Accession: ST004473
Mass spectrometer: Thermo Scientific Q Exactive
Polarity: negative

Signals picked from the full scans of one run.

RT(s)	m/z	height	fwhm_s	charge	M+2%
1014	270.003	2.2e5	36	-	-
1014	96.985	6.4e4	38	-	-
1014	145.098	5.5e4	98	-	-
1014	167.983	5.3e4	60	-	-
1015	192.957	3.6e5	4	-	-
1015	156.927	2.8e5	4	-	-
1015	155.065	5.9e4	11	-	-
1015	117.955	4.6e4	11	-	-
1015	162.940	2.9e5	12	-	-
1016	96.939	1.9e5	4	-	-
1016	161.944	6.5e4	10	-	-
1016	292.924	1.6e5	9	-	-
1017	156.928	3.8e5	4	-	-
1017	160.949	3.4e5	11	-	-
1017	116.960	2.9e5	11	-	-
1017	96.939	1.7e5	5	-	-
1017	196.926	1.1e5	9	-	-
1017	94.951	1.0e5	10	-	-
1017	134.925	5.5e4	9	-	-
1017	139.976	5.4e4	10	-	-
1017	78.937	5.2e4	11	-	-
1017	72.969	4.4e4	9	-	-
1017	292.828	3.9e4	8	-	-
1017	336.818	3.8e4	8	-	-
1018	334.838	8.0e4	9	-	-
1018	95.986	7.6e4	11	-	-
1018	150.947	4.8e4	10	-	-
1018	95.010	1.2e5	5	-	-
1018	330.880	1.2e5	12	-	-
1018	238.859	1.0e5	8	-	-
1018	155.063	5.1e4	12	-	-
1019	294.903	2.6e5	14	-	-
1019	252.892	2.1e5	8	-	-
1019	256.947	1.6e5	9	-	-
1019	232.902	1.5e5	16	-	-
1019	296.882	1.0e5	8	-	-
1019	116.978	8.4e4	12	-	-
1019	296.901	7.6e4	6	-	-
1019	254.891	5.1e4	7	-	-
1019	132.946	4.6e4	9	-	-
1019	93.046	4.5e4	18	-	-
1019	212.957	2.3e5	9	-	-
1019	230.913	1.2e5	9	-	-
1019	290.935	8.9e4	8	-	-
1019	128.045	8.6e4	250	-	-
1019	216.994	7.1e4	11	-	-
1020	270.935	7.2e4	10	-	-
1020	282.888	4.3e4	7	-	-
1020	229.059	3.9e4	7	-	-
1021	142.975	3.3e5	14	-	-
1021	276.854	1.3e5	6	-	-
1021	271.999	8.2e4	33	-	-
1021	127.040	7.7e4	321	-	-
1021	272.895	4.8e4	8	-	-
1021	358.799	4.5e4	6	-	-
1021	214.955	4.5e4	5	-	-
1021	193.957	3.7e4	6	-	-
1021	314.906	2.9e5	6	-	-
1021	318.864	2.2e5	6	-	-
1021	194.908	2.0e5	6	-	-
1021	280.908	1.4e5	7	-	-
1021	238.917	1.2e5	7	-	-
1021	222.885	1.1e5	6	-	-
1021	136.991	1.0e5	58	-	-
1021	98.025	9.9e4	330	-	-
1021	342.825	7.3e4	6	-	-
1021	320.862	7.0e4	3	-	-
1021	320.843	5.1e4	5	-	-
1021	374.927	4.6e4	4	-	-
1021	316.904	4.2e4	5	-	-
1021	138.942	3.9e4	3	-	-
1021	196.906	3.7e4	3	-	-
1022	312.917	7.3e4	4	-	-
1022	94.030	6.0e4	242	-	-
1022	100.004	5.3e4	123	-	-
1022	378.904	4.9e4	7	-	-
1022	158.924	4.7e4	6	-	-
1022	157.986	4.3e4	8	-	-
1022	125.097	4.2e4	318	-	-
1022	87.020	4.0e4	123	-	-
1022	159.009	4.0e4	7	-	-
1022	336.894	3.9e4	4	-	-
1022	216.928	2.0e5	9	-	-
1022	326.852	1.8e5	6	-	-
1022	274.961	1.1e5	7	-	-
1022	412.883	5.1e4	7	-	-
1022	143.970	4.6e4	11	-	-
1023	276.950	3.8e5	9	-	-
1023	260.880	3.6e5	6	-	-
1023	240.973	2.2e5	8	-	-
1023	342.883	2.2e5	7	-	-
1023	180.952	1.4e5	9	-	-
1023	322.893	8.9e4	6	-	-
1023	320.920	7.9e4	5	-	-
1023	296.959	7.1e4	5	-	-
1023	358.857	7.0e4	6	-	-
1023	378.885	6.3e4	5	-	-
1023	366.844	6.2e4	6	-	-
1023	240.890	5.8e4	5	-	-
1023	338.867	3.9e4	3	-	-
1023	134.973	2.1e5	10	-	-
1023	222.943	1.7e5	9	-	-
1023	179.976	8.8e4	6	-	-
1023	178.963	7.9e4	7	-	-
1023	304.888	7.2e4	5	-	-
1023	304.870	7.0e4	5	-	-
1023	206.911	7.0e4	3	-	-
1023	386.873	6.9e4	5	-	-
1023	336.888	6.6e4	6	-	-
1023	136.962	3.7e4	6	-	-
1024	384.894	3.7e5	6	-	-
1024	240.992	2.7e5	11	-	-
1024	214.939	1.7e5	9	-	-
1024	264.934	1.5e5	8	-	-
1024	396.909	1.4e5	7	-	-
1024	256.921	1.3e5	7	-	-
1024	198.981	1.3e5	9	-	-
1024	288.896	1.1e5	5	-	-
1024	408.854	1.0e5	5	-	-
1024	99.047	9.0e4	244	-	-
1024	254.961	6.9e4	11	-	-
1024	478.912	6.5e4	4	-	-
1024	424.828	5.8e4	3	-	-
1024	418.891	5.1e4	3	-	-
1025	380.935	3.8e5	11	-	-
1025	336.971	3.8e5	10	-	-
1025	400.925	3.4e5	7	-	-
1025	310.878	3.1e5	5	-	-
1025	400.867	1.5e5	7	-	-
1025	96.939	1.2e5	6	-	-
1025	362.912	1.2e5	6	-	-
1025	424.886	1.0e5	6	-	-
1025	482.870	1.0e5	6	-	-
1025	358.953	1.0e5	10	-	-
1025	288.914	9.8e4	6	-	-
1025	416.842	8.6e4	6	-	-
1025	296.943	8.5e4	7	-	-
1025	198.963	7.3e4	7	-	-
1025	454.881	6.1e4	3	-	-
1025	256.995	5.9e4	8	-	-
1025	432.815	5.8e4	5	-	-
1025	180.977	4.4e4	6	-	-
1025	462.938	1.7e5	13	-	-
1025	279.990	1.5e5	10	-	-
1025	350.870	1.4e5	5	-	-
1025	272.922	1.0e5	6	-	-
1025	468.875	8.2e4	6	-	-
1025	572.861	7.3e4	3	-	-
1025	91.030	7.2e4	5	-	-
1025	356.964	7.1e4	5	-	-
1025	444.914	6.5e4	3	-	-
1026	376.907	4.1e5	9	-	-
1026	458.967	3.0e5	9	-	-
1026	466.896	2.4e5	6	-	-
1026	99.038	2.3e5	6	-	-
1026	240.947	2.2e5	8	-	-
1026	482.928	2.1e5	7	-	-
1026	334.896	2.0e5	11	-	-
1026	548.899	1.8e5	8	-	-
1026	320.914	1.6e5	6	-	-
1026	452.902	1.4e5	6	-	-
1026	370.899	1.3e5	6	-	-
1026	198.965	1.3e5	7	-	-
1026	206.950	1.2e5	6	-	-
1026	534.904	1.1e5	5	-	-
1026	97.000	1.0e5	5	-	-
1026	306.919	1.0e5	10	-	-
1026	177.983	9.8e4	10	-	-
1026	506.888	8.7e4	5	-	-
1026	386.949	8.3e4	8	-	-
1026	221.948	7.7e4	9	-	-
1026	490.857	7.5e4	5	-	-
1026	338.969	7.3e4	6	-	-
1026	588.892	7.2e4	3	-	-
1026	72.009	4.5e4	3	-	-
1026	156.928	4.3e5	7	-	-
1026	144.975	3.9e5	9	-	-
1026	392.881	2.4e5	6	-	-
1026	346.938	2.0e5	7	-	-
1026	194.906	1.9e5	3	-	-
1026	474.883	1.7e5	7	-	-
1026	248.960	1.3e5	10	-	-
1026	158.939	1.3e5	4	-	-
1026	178.980	9.3e4	10	-	-
1026	432.873	8.6e4	7	-	-
1026	378.962	8.4e4	6	-	-
1026	224.916	7.9e4	5	-	-
1027	408.912	3.1e5	7	-	-
1027	418.974	2.9e5	8	-	-
1027	280.985	2.1e5	9	-	-
1027	416.899	1.4e5	9	-	-
1027	646.934	1.1e5	7	-	-
1027	182.988	9.1e4	11	-	-
1027	526.917	7.1e4	6	-	-
1027	283.028	6.2e4	7	-	-
1027	138.970	5.4e4	10	-	-
1027	244.963	4.3e5	10	-	-
1027	524.938	3.7e5	14	-	-
1027	322.000	3.6e5	20	-	-
1027	157.054	3.3e5	5	-	-
